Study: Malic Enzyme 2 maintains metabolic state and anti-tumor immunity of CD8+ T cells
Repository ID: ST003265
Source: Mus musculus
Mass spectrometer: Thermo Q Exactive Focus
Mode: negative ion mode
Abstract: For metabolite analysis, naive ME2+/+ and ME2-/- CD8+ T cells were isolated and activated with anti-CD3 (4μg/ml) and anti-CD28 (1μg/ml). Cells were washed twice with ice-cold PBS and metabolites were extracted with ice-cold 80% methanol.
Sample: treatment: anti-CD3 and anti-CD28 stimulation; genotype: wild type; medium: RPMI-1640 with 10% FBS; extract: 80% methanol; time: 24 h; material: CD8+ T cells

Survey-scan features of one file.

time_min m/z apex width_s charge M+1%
2.41 337.312 5.4e5 5 - -
2.41 333.092 4.4e5 5 - -
2.41 483.170 4.2e5 5 1 22
2.41 255.114 3.5e5 6 - -
2.41 407.296 3.5e5 5 1 32
2.41 271.228 2.8e5 5 - -
2.41 180.992 2.2e5 7 - -
2.41 367.359 1.6e5 6 - -
2.41 363.328 1.6e5 5 - -
2.41 265.139 1.4e5 6 - -
2.42 137.025 1.9e6 5 1 8
2.42 311.296 9.6e5 5 1 24
2.42 333.281 8.0e5 5 1 26
2.42 277.145 7.2e5 5 1 16
2.42 250.145 5.1e5 26 - -
2.42 335.296 3.0e5 5 - -
2.42 445.370 2.6e5 5 1 40
2.42 82.954 2.1e5 10 - -
2.42 407.248 1.8e5 8 - -
2.42 265.158 1.6e5 11 - -
2.42 357.281 1.5e5 5 - -
2.42 472.300 1.5e5 5 - -
2.44 309.280 1.6e6 5 1 21
2.44 339.234 3.0e5 5 - -
2.44 279.923 3.0e5 6 - -
2.44 297.280 2.5e5 5 - -
2.44 93.035 2.1e5 5 - -
2.44 482.176 1.6e5 5 - -
2.44 327.181 1.5e5 16 - -
2.44 461.365 1.3e5 7 - -
2.44 240.001 1.3e5 35 - -
2.46 157.124 1.3e6 5 - -
2.46 215.052 7.2e5 40 1 24
2.46 393.251 4.5e5 6 - -
2.46 138.020 4.0e5 135 - -
2.46 295.265 3.4e5 5 - -
2.46 655.423 2.4e5 5 1 48
2.46 443.248 2.3e5 5 - -
2.46 379.253 2.1e5 6 - -
2.46 301.218 2.0e5 30 - -
2.46 268.148 1.7e5 20 - -
2.46 265.155 1.6e5 5 - -
2.46 401.235 1.4e5 4 - -
2.46 540.273 1.4e5 6 - -
2.46 267.152 1.4e5 22 - -
2.46 447.065 1.3e5 6 - -
2.47 343.171 1.5e6 5 1 27
2.47 233.155 1.2e6 7 1 19
2.47 365.268 1.0e6 5 1 22
2.47 323.257 6.1e5 5 - -
2.47 187.007 5.3e5 24 - -
2.47 371.067 5.0e5 6 - -
2.47 165.041 2.9e5 10 - -
2.47 347.260 2.8e5 4 - -
2.47 70.816 2.7e5 5 - -
2.47 233.191 2.4e5 6 - -
2.47 368.243 2.4e5 6 - -
2.47 146.961 2.0e5 8 - -
2.47 341.224 2.0e5 4 - -
2.47 291.197 1.9e5 6 - -
2.47 367.247 1.8e5 6 - -
2.47 381.233 1.5e5 14 - -
2.47 503.412 1.3e5 5 - -
2.47 363.252 1.3e5 4 - -
2.49 211.134 1.9e6 3 1 19
2.49 373.046 1.0e6 5 1 22
2.49 767.548 7.1e5 4 1 51
2.49 396.349 4.0e5 9 - -
2.49 489.279 3.1e5 11 - -
2.49 519.407 2.4e5 5 - -
2.49 247.171 2.4e5 6 - -
2.49 225.150 2.2e5 5 - -
2.49 485.283 2.2e5 6 - -
2.49 397.353 1.9e5 5 - -
2.49 171.012 1.6e5 5 - -
2.49 167.837 1.5e5 17 - -
2.49 435.349 1.3e5 12 - -
2.50 269.249 1.9e6 5 1 17
2.50 313.079 1.0e6 7 - -
2.50 483.276 8.6e5 7 - -
2.50 91.022 7.4e5 4 - -
2.50 473.284 6.8e5 8 1 25
2.50 221.155 6.2e5 5 - -
2.50 270.208 5.9e5 6 1 17
2.50 519.253 5.6e5 5 1 31
2.50 596.335 5.5e5 26 1 38
2.50 529.282 5.2e5 7 1 39
2.50 267.233 5.0e5 5 - -
2.50 249.150 4.9e5 6 - -
2.50 298.047 4.4e5 5 - -
2.50 390.241 4.2e5 5 - -
2.50 299.044 3.6e5 6 - -
2.50 172.992 3.5e5 26 - -
2.50 967.559 3.2e5 5 1 74
2.50 336.328 3.0e5 6 - -
2.50 546.272 2.7e5 7 - -
2.50 397.227 2.4e5 17 - -
2.50 585.290 1.9e5 5 - -
2.50 153.992 1.9e5 241 - -
2.50 315.076 1.5e5 6 - -
2.50 197.098 1.5e5 8 - -
2.50 315.058 1.5e5 9 - -
2.50 401.328 1.4e5 7 - -
2.50 283.111 1.4e5 16 - -
2.50 236.097 1.3e5 6 - -
2.52 739.517 1.8e6 4 1 46
2.52 337.237 1.7e6 5 1 17
2.52 335.187 1.3e6 8 1 21
2.52 295.226 8.6e5 5 - -
2.52 630.486 8.5e5 5 - -
2.52 277.218 6.3e5 5 1 22
2.52 303.103 5.1e5 5 - -
2.52 194.083 4.8e5 5 - -
2.52 171.103 4.7e5 5 - -
2.52 301.167 3.8e5 4 - -
2.52 167.144 3.4e5 6 - -
2.52 340.211 2.5e5 4 - -
2.52 179.038 2.5e5 50 - -
2.52 314.078 2.0e5 5 - -
2.52 345.187 2.0e5 4 - -
2.52 154.064 2.0e5 8 - -
2.52 120.021 1.5e5 68 - -
2.52 373.204 1.5e5 5 - -
2.52 129.092 1.5e5 26 - -
2.52 178.881 1.3e5 11 - -
2.52 287.143 1.3e5 23 - -
2.53 434.267 2.0e6 5 1 26
2.53 393.114 8.8e5 5 1 21
2.53 437.242 8.7e5 5 - -
2.53 351.222 4.1e5 5 - -
2.53 187.098 3.4e5 6 - -
2.53 273.629 3.1e5 21 - -
2.53 443.199 3.0e5 4 - -
2.53 259.112 2.1e5 11 - -
2.53 375.243 1.9e5 4 - -
2.53 267.155 1.7e5 11 - -
2.53 169.087 1.5e5 32 - -
2.53 180.034 1.5e5 26 - -
2.53 373.064 1.3e5 8 - -
2.55 106.041 8.2e5 5 - -
2.55 417.323 7.9e5 5 1 14
2.55 177.017 6.3e5 5 - -
2.55 317.829 4.9e5 5 - -
2.55 243.054 3.7e5 5 - -
2.55 484.280 2.6e5 11 - -
2.55 415.307 2.5e5 5 - -
2.55 235.171 2.2e5 5 - -
2.55 127.077 2.1e5 8 - -
2.55 420.251 2.0e5 5 - -
2.55 270.026 1.5e5 26 - -
2.55 191.108 1.5e5 6 - -
2.56 289.087 9.0e5 6 1 19
2.56 350.126 8.4e5 14 1 21
2.56 231.944 7.0e5 8 - -
2.56 241.039 5.3e5 5 - -
2.56 91.022 5.2e5 7 - -
2.56 299.027 4.2e5 9 - -
2.56 316.922 4.0e5 5 - -
2.56 486.877 3.3e5 5 - -
2.56 417.874 2.6e5 4 - -
2.56 319.078 2.1e5 5 - -
2.56 321.063 2.0e5 4 - -
2.56 587.830 1.6e5 4 - -
2.58 273.128 1.1e6 23 - -
2.58 389.292 1.0e6 5 - -
2.58 401.900 7.4e5 5 - -
2.58 513.135 3.0e5 6 1 32
2.58 396.147 2.7e5 10 - -
2.58 155.027 2.7e5 7 - -
2.58 261.042 2.6e5 5 - -
2.58 435.104 2.3e5 9 - -
2.58 121.041 2.3e5 6 - -
2.58 571.855 2.1e5 4 - -
2.58 226.802 1.9e5 23 - -
2.58 520.082 1.7e5 7 - -
2.58 161.914 1.7e5 8 - -
2.58 162.940 1.6e5 19 - -
2.59 91.030 8.4e5 8 - -
2.59 256.064 3.8e5 9 2 30
2.59 223.035 3.6e5 7 - -
2.59 145.051 2.2e5 4 - -
2.59 313.165 2.0e5 21 - -
2.59 277.181 1.4e5 16 - -
2.59 152.036 1.3e5 48 - -
2.61 116.907 1.8e6 20 - -
2.61 482.296 7.2e5 5 1 35
2.61 413.198 3.5e5 5 - -
2.61 459.204 2.4e5 7 - -
2.61 225.186 2.3e5 6 - -
2.61 255.067 1.7e5 6 - -
2.61 559.292 1.6e5 9 - -
2.61 351.034 1.6e5 4 - -
2.61 97.030 1.5e5 6 - -
2.61 449.175 1.4e5 5 - -
2.61 770.507 1.4e5 13 - -
2.61 580.340 1.3e5 18 - -
2.61 158.960 1.3e5 6 - -
2.62 327.234 1.7e6 16 1 24
2.62 156.964 1.1e6 25 - -
2.62 279.124 7.5e5 5 1 15
2.62 213.186 4.0e5 6 - -
2.62 429.081 3.5e5 5 - -
2.62 265.152 3.3e5 18 - -
2.62 333.280 2.7e5 12 - -
2.62 85.030 2.7e5 34 - -
2.62 126.996 2.5e5 5 - -
2.62 252.931 2.1e5 22 - -
2.62 121.944 1.9e5 6 - -
2.62 483.170 1.9e5 22 - -
2.62 697.470 1.5e5 5 - -
2.64 197.061 1.9e6 6 1 17
2.64 359.296 4.2e5 16 - -
2.64 179.989 3.3e5 47 - -
2.64 235.138 2.8e5 6 - -
2.64 277.018 2.4e5 6 - -
2.64 276.800 2.3e5 6 - -
2.64 529.339 2.0e5 5 - -
2.64 347.260 1.8e5 12 - -
2.64 227.108 1.6e5 7 - -
2.64 482.177 1.4e5 16 - -
2.65 106.041 1.1e6 5 - -
2.65 307.265 7.7e5 16 - -
2.65 175.116 5.1e5 5 - -
2.65 309.280 4.6e5 13 - -
2.65 277.145 4.6e5 15 - -
2.65 306.252 3.2e5 16 - -
2.65 215.838 2.2e5 19 - -
2.65 225.056 1.7e5 6 - -
2.65 215.005 1.7e5 68 - -
2.67 293.176 7.6e5 4 - -
2.67 155.002 4.2e5 173 - -
2.67 573.366 4.1e5 5 - -
2.67 224.804 2.6e5 23 - -
2.67 283.257 2.6e5 9 - -
2.67 236.106 2.3e5 5 - -
2.68 116.907 1.6e6 3 - -
2.68 283.275 2.7e5 16 - -
2.68 151.040 2.7e5 6 - -
2.68 211.883 1.9e5 22 - -
2.68 146.961 1.5e5 6 - -
2.68 333.272 1.3e5 16 - -
2.70 165.041 8.8e5 5 - -
2.70 317.082 7.2e5 5 1 27
2.70 255.242 7.0e5 15 - -
2.70 362.173 7.0e5 5 - -
2.70 255.177 2.2e5 7 - -
2.70 312.255 1.6e5 7 - -
2.70 255.250 1.5e5 5 - -
2.70 255.247 1.4e5 16 - -
2.71 116.907 2.0e6 13 - -
2.71 255.225 7.9e5 13 - -
2.71 617.392 5.6e5 5 1 33
2.71 295.226 3.6e5 10 - -
2.71 501.218 2.0e5 4 - -
2.71 183.005 1.6e5 28 - -
2.73 118.904 1.9e6 33 - -
2.73 157.124 1.6e6 9 - -
2.73 207.012 3.2e5 21 - -
2.73 437.104 1.9e5 9 - -
2.74 121.030 1.0e6 32 - -
2.74 255.227 6.9e5 15 - -
2.74 661.418 6.5e5 5 1 39
2.74 218.048 3.4e5 10 - -
2.74 149.010 2.8e5 15 - -
2.74 255.289 2.4e5 5 - -
2.74 318.980 1.4e5 43 - -
2.74 314.078 1.4e5 17 - -
2.74 967.559 1.3e5 14 - -
2.74 391.006 1.3e5 11 - -
2.76 355.046 7.7e5 4 - -
2.76 376.035 1.7e5 14 - -
2.76 203.989 1.4e5 55 - -
2.76 94.982 1.3e5 21 - -
2.77 705.444 6.9e5 7 - -
2.77 255.245 3.1e5 16 - -
2.77 239.067 3.0e5 15 - -
2.77 177.092 1.9e5 16 - -
2.77 390.241 1.8e5 17 - -
2.77 239.071 1.6e5 17 - -
2.79 223.021 3.8e5 8 - -
2.79 279.922 3.4e5 18 - -
2.79 118.993 3.2e5 169 - -
2.81 297.244 6.2e5 14 1 22
2.81 486.877 3.2e5 9 - -
2.81 314.026 2.5e5 13 - -
2.82 213.056 1.3e6 6 1 16
2.82 749.471 6.1e5 5 1 41
2.82 91.022 5.5e5 15 - -
2.82 255.178 1.8e5 7 - -
2.82 295.228 1.6e5 12 - -
2.82 261.042 1.5e5 15 - -
2.84 226.025 7.2e5 17 - -
2.84 299.260 4.7e5 15 1 22
2.84 239.068 4.2e5 15 - -
2.84 209.949 4.0e5 15 - -
2.84 226.029 2.8e5 17 - -
2.84 413.198 2.4e5 12 1 30
2.84 669.439 2.1e5 18 - -
2.84 293.213 1.6e5 22 - -
2.84 897.481 1.5e5 14 - -
2.85 223.036 5.0e5 16 - -
2.85 185.155 3.4e5 18 - -
2.85 107.025 2.3e5 40 - -
2.85 459.204 2.0e5 15 - -
2.85 279.928 1.3e5 14 - -
2.87 438.028 9.9e5 10 1 21
2.87 375.032 6.7e5 15 - -
2.87 269.213 6.1e5 16 - -
2.87 293.176 5.9e5 10 - -
2.87 241.039 4.3e5 18 - -
2.87 239.054 3.1e5 6 - -
2.87 523.005 2.7e5 11 - -
2.87 607.983 1.6e5 13 - -
2.87 559.305 1.5e5 5 - -
2.88 171.139 1.5e6 16 1 17
2.88 242.056 4.8e5 17 - -
2.88 221.082 4.6e5 13 1 19
2.88 234.158 1.7e5 22 - -
2.88 80.965 1.6e5 19 - -
2.88 531.274 1.5e5 6 - -
2.88 239.049 1.4e5 10 - -
2.90 271.228 7.4e5 10 1 20
2.90 333.078 6.8e5 6 - -
2.90 167.144 2.8e5 18 - -
2.90 241.941 1.3e5 13 - -
2.91 138.020 8.3e5 54 1 10
2.91 362.173 5.8e5 10 - -
2.91 661.418 4.7e5 11 - -
2.91 175.116 3.3e5 12 - -
2.91 239.052 2.7e5 10 - -
2.91 253.145 2.5e5 11 - -
2.91 209.155 2.4e5 12 - -
2.91 529.340 1.8e5 14 - -
2.91 356.049 1.6e5 10 - -
2.93 129.056 1.4e6 14 1 8
2.93 223.023 4.9e5 5 - -
2.93 355.056 3.2e5 11 - -
2.93 588.026 3.2e5 5 - -
2.93 242.060 2.7e5 17 - -
2.93 706.448 2.6e5 8 - -
2.93 365.119 1.9e5 9 - -
2.93 196.911 1.4e5 12 - -
2.94 503.048 4.4e5 5 - -
2.94 221.119 3.3e5 6 - -
2.94 71.991 2.3e5 5 - -
2.94 121.041 2.1e5 16 - -
2.94 146.961 1.4e5 19 - -
2.94 96.009 1.4e5 26 - -
2.96 396.088 1.3e6 5 1 20
2.96 78.919 1.1e6 9 - -
2.96 415.095 1.1e6 5 1 22
2.96 80.917 1.1e6 9 - -
2.96 355.074 8.6e5 5 - -
2.96 158.061 4.9e5 10 - -
2.96 417.075 4.2e5 5 - -
2.96 837.523 4.1e5 10 - -
2.96 667.192 4.1e5 5 - -
2.96 573.366 3.6e5 11 1 36
2.96 144.046 3.5e5 9 - -
2.96 429.081 2.7e5 14 - -
2.96 117.035 2.6e5 5 - -
2.96 149.010 2.5e5 8 - -
2.96 193.049 2.5e5 5 - -
2.96 165.895 2.0e5 6 - -
2.96 689.173 2.0e5 4 - -
2.96 391.051 2.0e5 5 - -
2.96 509.290 2.0e5 5 - -
2.96 415.017 1.6e5 4 - -
2.97 163.077 1.9e6 5 1 12
2.97 141.924 5.6e5 64 - -
2.97 793.497 5.2e5 6 1 56
2.97 109.041 4.5e5 8 - -
2.97 92.026 4.2e5 8 - -
2.97 171.060 4.2e5 5 - -
2.97 99.926 2.8e5 60 - -
2.97 82.030 2.6e5 11 - -
2.97 881.550 2.5e5 7 1 59
2.97 375.292 1.8e5 4 - -
2.97 273.034 1.6e5 5 - -
2.97 146.025 1.4e5 58 - -
2.99 255.114 1.5e6 4 1 14
2.99 165.041 8.7e5 11 - -
2.99 315.255 5.7e5 5 - -
2.99 135.045 4.8e5 8 - -
2.99 149.061 3.4e5 5 - -
2.99 313.239 3.2e5 5 - -
2.99 199.134 3.1e5 5 - -
2.99 151.040 2.8e5 12 - -
2.99 119.087 2.8e5 5 - -
2.99 95.025 2.7e5 29 - -
2.99 213.150 2.5e5 5 - -
2.99 177.056 2.1e5 7 - -
2.99 225.008 2.1e5 22 - -
2.99 433.333 2.0e5 5 - -
2.99 235.138 1.9e5 11 - -
2.99 214.145 1.7e5 5 - -
2.99 141.092 1.4e5 5 - -
3.00 121.030 2.0e6 10 1 10
3.00 762.510 1.6e6 4 1 39
3.00 764.525 1.5e6 5 - -
